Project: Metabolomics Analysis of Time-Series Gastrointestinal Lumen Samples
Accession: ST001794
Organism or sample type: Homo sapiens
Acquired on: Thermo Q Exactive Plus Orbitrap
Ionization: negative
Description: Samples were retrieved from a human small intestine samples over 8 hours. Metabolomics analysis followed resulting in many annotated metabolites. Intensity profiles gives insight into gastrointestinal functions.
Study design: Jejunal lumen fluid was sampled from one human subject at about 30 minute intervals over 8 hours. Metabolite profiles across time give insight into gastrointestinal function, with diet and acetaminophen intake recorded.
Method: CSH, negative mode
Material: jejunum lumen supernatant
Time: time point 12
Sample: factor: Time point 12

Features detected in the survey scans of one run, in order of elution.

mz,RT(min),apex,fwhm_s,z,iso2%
536.5028,5.68,1.6e5,4,-,-
482.3316,5.68,1.5e5,4,-,-
405.2664,5.68,1.4e5,7,-,-
924.6440,5.68,1.4e5,2,-,-
233.9229,5.68,1.3e5,3,-,-
469.2641,5.69,3.3e5,5,1,-
210.9303,5.69,2.3e5,4,-,-
876.6225,5.69,1.8e5,3,-,-
234.9198,5.69,1.7e5,3,-,-
286.9107,5.69,1.6e5,3,-,-
213.1350,5.69,1.6e5,9,-,-
394.2613,5.69,1.6e5,3,-,-
311.1677,5.69,1.5e5,4,-,-
445.2200,5.69,1.4e5,3,-,-
777.5624,5.69,1.2e5,3,-,-
297.9966,5.69,1.1e5,2,-,-
208.9334,5.70,3.8e5,4,-,-
483.3260,5.70,2.1e5,4,-,-
157.0854,5.70,1.8e5,9,-,-
220.0189,5.70,1.6e5,3,-,-
173.9560,5.70,2.8e5,21,-,-
533.4044,5.71,1.3e5,6,-,-
218.9623,5.71,1.2e5,5,-,-
226.0896,5.72,1.9e5,6,-,-
359.1521,5.72,1.7e5,5,-,-
215.0808,5.72,1.0e5,4,-,-
449.3108,5.72,7.4e5,18,-,-
926.6080,5.72,4.9e5,7,1,-
212.0925,5.72,4.3e5,75,-,-
197.0473,5.72,2.3e5,20,-,-
137.0259,5.72,2.0e5,9,-,-
806.5897,5.72,1.7e5,4,-,-
213.1325,5.72,1.6e5,5,-,-
254.9601,5.72,1.2e5,4,-,-
165.0393,5.72,1.2e5,3,-,-
672.4137,5.72,1.2e5,9,-,-
135.0342,5.73,2.7e5,5,-,-
293.1748,5.74,9.7e5,17,-,-
445.3523,5.74,1.7e5,14,-,-
913.5965,5.74,1.4e5,4,-,-
159.1011,5.74,1.4e5,6,-,-
1008.6108,5.74,1.1e5,4,-,-
830.5899,5.75,9.2e5,6,1,-
434.3368,5.75,1.6e5,5,-,-
403.3054,5.75,1.6e5,3,-,-
994.5963,5.75,1.3e5,6,-,-
493.3576,5.75,1.3e5,4,-,-
212.0380,5.75,9.9e4,4,-,-
577.4128,5.75,1.8e5,4,-,-
820.5604,5.75,1.4e5,4,-,-
140.9997,5.76,8.7e5,11,-,-
912.5928,5.76,2.5e5,6,-,-
393.2940,5.76,1.8e5,10,-,-
332.2693,5.76,1.6e5,6,-,-
145.0854,5.76,1.3e5,3,-,-
146.0232,5.76,1.1e5,8,-,-
871.6240,5.76,9.9e4,2,-,-
262.0201,5.77,2.7e5,21,-,-
622.5399,5.77,1.5e5,3,-,-
409.2433,5.77,1.3e5,7,-,-
173.1168,5.77,1.2e5,12,-,-
407.2820,5.77,1.0e5,10,-,-
156.9958,5.78,1.5e5,2,-,-
598.4955,5.79,2.7e5,3,-,-
135.0343,5.79,2.4e5,8,-,-
439.2819,5.79,1.8e5,4,-,-
213.0188,5.79,1.7e5,10,-,-
220.0189,5.79,1.7e5,13,-,-
370.2427,5.79,1.6e5,5,-,-
213.0221,5.80,1.5e5,6,-,-
215.0809,5.80,1.1e5,9,-,-
626.3353,5.81,2.9e5,4,1,-
233.9230,5.81,1.8e5,13,-,-
297.9965,5.81,1.5e5,12,-,-
508.3474,5.81,1.1e5,7,-,-
174.9523,5.81,7.3e5,22,-,-
447.2169,5.81,1.8e5,11,-,-
292.9449,5.81,9.9e4,12,-,-
284.9894,5.81,9.8e4,6,-,-
268.9003,5.82,1.1e5,7,-,-
126.9996,5.83,9.1e5,2,-,-
286.9109,5.83,3.7e5,12,-,-
381.0078,5.83,1.1e5,4,-,-
404.8960,5.85,1.2e5,2,-,-
334.1055,5.85,1.1e5,11,-,-
176.9478,5.86,2.9e5,14,-,-
486.8984,5.86,1.1e5,3,-,-
114.9347,5.86,9.7e4,3,-,-
212.9263,5.87,3.2e5,9,-,-
212.1001,5.87,2.1e5,9,-,-
310.9011,5.87,1.5e5,6,-,-
210.9304,5.87,3.9e5,12,-,-
115.9191,5.87,1.1e5,9,-,-
201.0241,5.87,1.0e5,9,-,-
370.2426,5.89,2.2e5,6,-,-
832.6054,5.90,4.2e5,11,1,-
571.4959,5.90,2.7e5,5,1,-
598.5398,5.90,1.2e5,4,-,-
336.9087,5.90,1.0e5,3,-,-
856.6041,5.90,1.7e5,4,-,-
